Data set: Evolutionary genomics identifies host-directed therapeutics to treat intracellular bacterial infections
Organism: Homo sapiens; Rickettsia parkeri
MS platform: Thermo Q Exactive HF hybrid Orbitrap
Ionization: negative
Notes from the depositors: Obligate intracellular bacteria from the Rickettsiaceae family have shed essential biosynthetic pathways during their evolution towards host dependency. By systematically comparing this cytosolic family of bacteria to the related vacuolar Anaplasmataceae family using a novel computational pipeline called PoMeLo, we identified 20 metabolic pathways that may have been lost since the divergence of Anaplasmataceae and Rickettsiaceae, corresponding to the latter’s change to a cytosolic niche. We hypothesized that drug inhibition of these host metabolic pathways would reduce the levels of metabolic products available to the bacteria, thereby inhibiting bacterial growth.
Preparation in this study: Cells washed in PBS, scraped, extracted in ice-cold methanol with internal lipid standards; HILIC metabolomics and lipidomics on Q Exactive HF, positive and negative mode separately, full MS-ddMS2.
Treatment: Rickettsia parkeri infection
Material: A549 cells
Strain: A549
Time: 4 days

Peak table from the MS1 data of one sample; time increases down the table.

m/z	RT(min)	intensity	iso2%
946.7736	11.22	7.6e5	-
945.7704	11.22	3.0e5	-
673.4819	11.22	2.6e5	-
366.2707	11.23	2.3e5	-
972.7888	11.24	4.8e5	26
878.6675	11.27	3.9e5	-
419.2392	11.31	2.1e5	-
832.6600	11.31	1.8e5	-
998.8040	11.33	3.7e5	28
1024.8199	11.37	3.0e5	-
405.2236	11.37	1.8e5	-
1025.8224	11.39	2.2e5	-
447.2712	11.40	2.0e5	-
433.2549	11.49	1.8e5	-
323.2204	11.52	3.4e5	-
936.7317	11.52	1.8e5	-
974.8050	11.53	4.3e5	23
948.7892	11.53	3.9e5	-
947.7863	11.53	2.2e5	-
1000.8207	11.57	2.8e5	-
1076.8507	11.64	2.3e5	-
935.7302	11.65	4.4e5	-
301.7881	11.65	1.8e5	-
1002.8111	11.66	3.6e5	-
1026.8361	11.66	3.1e5	-
920.7144	11.67	3.9e5	-
1052.8520	11.68	2.3e5	-
243.9529	11.69	3.4e5	-
921.7145	11.70	2.1e5	-
1003.8111	11.72	2.0e5	-
508.3497	11.78	4.2e5	-
919.7121	11.80	5.1e5	-
933.7277	11.83	1.1e6	-
873.7043	11.83	2.2e5	-
472.2403	11.84	4.1e5	-
301.7903	11.84	2.3e5	-
976.8208	11.86	3.9e5	-
1003.8366	11.86	3.8e5	-
975.8175	11.86	2.3e5	-
365.2673	11.86	7.0e5	-
